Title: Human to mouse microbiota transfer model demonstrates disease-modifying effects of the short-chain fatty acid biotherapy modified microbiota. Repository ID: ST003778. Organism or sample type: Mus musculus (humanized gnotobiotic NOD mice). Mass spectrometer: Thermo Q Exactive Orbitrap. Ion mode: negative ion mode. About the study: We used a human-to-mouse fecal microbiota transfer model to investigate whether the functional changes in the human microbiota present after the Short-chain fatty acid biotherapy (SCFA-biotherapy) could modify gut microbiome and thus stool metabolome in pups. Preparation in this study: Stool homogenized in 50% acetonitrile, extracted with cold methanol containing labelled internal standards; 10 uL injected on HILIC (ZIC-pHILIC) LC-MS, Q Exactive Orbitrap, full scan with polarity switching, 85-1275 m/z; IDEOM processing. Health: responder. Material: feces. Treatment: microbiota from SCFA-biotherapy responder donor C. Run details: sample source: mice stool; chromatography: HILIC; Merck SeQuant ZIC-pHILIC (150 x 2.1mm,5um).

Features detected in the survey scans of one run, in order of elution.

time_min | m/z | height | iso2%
10.65 | 430.0653 | 3.5e5 | -
10.65 | 267.0175 | 3.4e5 | -
10.65 | 297.5377 | 3.3e5 | -
10.65 | 116.0714 | 3.2e5 | -
10.65 | 280.0817 | 2.6e5 | -
10.66 | 139.0511 | 2.4e6 | -
10.66 | 162.0770 | 1.6e6 | -
10.66 | 237.0982 | 1.2e6 | -
10.66 | 218.1115 | 4.7e5 | -
10.66 | 167.0018 | 4.3e5 | -
10.66 | 162.9599 | 4.1e5 | -
10.66 | 400.0850 | 4.1e5 | -
10.66 | 208.0724 | 3.8e5 | -
10.66 | 330.1183 | 3.7e5 | -
10.66 | 271.0453 | 2.6e5 | -
10.68 | 341.1470 | 2.1e6 | -
10.68 | 189.0877 | 8.0e5 | -
10.68 | 221.0122 | 6.0e5 | -
10.68 | 322.0928 | 4.4e5 | -
10.68 | 334.0600 | 4.1e5 | -
10.68 | 173.0930 | 3.6e5 | -
10.69 | 595.1297 | 2.2e6 | -
10.69 | 187.0722 | 1.4e6 | -
10.69 | 530.1506 | 1.4e6 | -
10.69 | 339.0723 | 8.2e5 | -
10.69 | 291.0912 | 4.5e5 | -
10.69 | 269.1140 | 3.4e5 | -
10.69 | 219.0872 | 2.8e5 | -
10.71 | 180.9811 | 2.4e6 | -
10.71 | 325.1149 | 1.8e6 | -
10.71 | 206.1024 | 1.6e6 | -
10.71 | 432.0598 | 8.4e5 | -
10.71 | 306.0983 | 3.7e5 | -
10.71 | 160.0807 | 3.7e5 | -
10.71 | 215.1030 | 3.5e5 | -
10.72 | 297.0612 | 2.2e6 | -
10.72 | 142.5427 | 1.8e6 | -
10.72 | 389.1554 | 1.1e6 | -
10.72 | 244.0191 | 9.7e5 | -
10.72 | 123.9019 | 9.5e5 | -
10.72 | 239.0229 | 7.4e5 | -
10.72 | 259.0455 | 5.4e5 | -
10.72 | 250.0932 | 4.7e5 | -
10.72 | 123.0450 | 4.2e5 | -
10.74 | 331.1178 | 1.4e6 | -
10.74 | 157.0616 | 1.1e6 | -
10.74 | 398.1085 | 5.3e5 | -
10.74 | 164.0020 | 4.5e5 | -
10.74 | 121.0291 | 3.7e5 | -
10.74 | 202.0358 | 3.6e5 | -
10.75 | 274.0930 | 2.3e6 | -
10.75 | 197.0563 | 8.4e5 | -
10.75 | 134.0607 | 6.3e5 | -
10.75 | 118.0294 | 5.4e5 | -
10.75 | 231.0404 | 5.4e5 | -
10.75 | 263.0226 | 5.1e5 | -
10.77 | 160.0399 | 2.8e6 | -
10.77 | 114.0558 | 1.4e6 | -
10.77 | 224.0927 | 1.0e6 | -
10.77 | 463.0872 | 9.9e5 | -
10.77 | 327.1195 | 9.2e5 | -
10.77 | 436.0829 | 6.1e5 | -
10.77 | 215.0664 | 4.9e5 | -
10.77 | 423.1404 | 4.1e5 | -
10.77 | 140.0434 | 3.6e5 | -
10.77 | 300.1376 | 3.3e5 | -
10.78 | 215.0824 | 1.7e6 | -
10.78 | 288.1089 | 1.3e6 | -
10.78 | 438.1038 | 1.1e6 | -
10.78 | 293.1138 | 8.2e5 | -
10.78 | 123.0557 | 8.1e5 | -
10.78 | 475.1293 | 7.8e5 | -
10.78 | 384.0932 | 7.7e5 | -
10.78 | 217.0354 | 6.0e5 | -
10.78 | 222.0077 | 5.5e5 | -
10.78 | 96.9595 | 4.6e5 | -
10.78 | 277.2163 | 4.0e5 | -
10.78 | 158.0820 | 3.9e5 | -
10.78 | 111.0197 | 3.2e5 | -
10.80 | 268.0200 | 2.2e6 | -
10.80 | 194.0565 | 1.4e6 | -
10.80 | 476.1199 | 9.5e5 | -
10.80 | 93.0449 | 7.6e5 | -
10.80 | 284.0769 | 7.6e5 | -
10.80 | 278.1246 | 6.6e5 | -
10.80 | 339.0920 | 5.8e5 | -
10.80 | 245.1138 | 4.7e5 | -
10.81 | 435.0798 | 1.7e6 | -
10.81 | 303.0718 | 1.4e6 | -
10.81 | 270.0701 | 1.2e6 | -
10.81 | 135.0661 | 1.0e6 | -
10.81 | 368.0978 | 8.4e5 | -
10.81 | 328.1517 | 8.3e5 | -
10.81 | 232.0722 | 7.2e5 | -
10.81 | 119.0497 | 3.2e5 | -
10.83 | 474.1255 | 2.7e6 | -
10.83 | 229.0183 | 2.5e6 | -
10.83 | 188.0350 | 1.9e6 | -
10.83 | 166.0544 | 1.7e6 | -
10.83 | 248.0775 | 1.3e6 | -
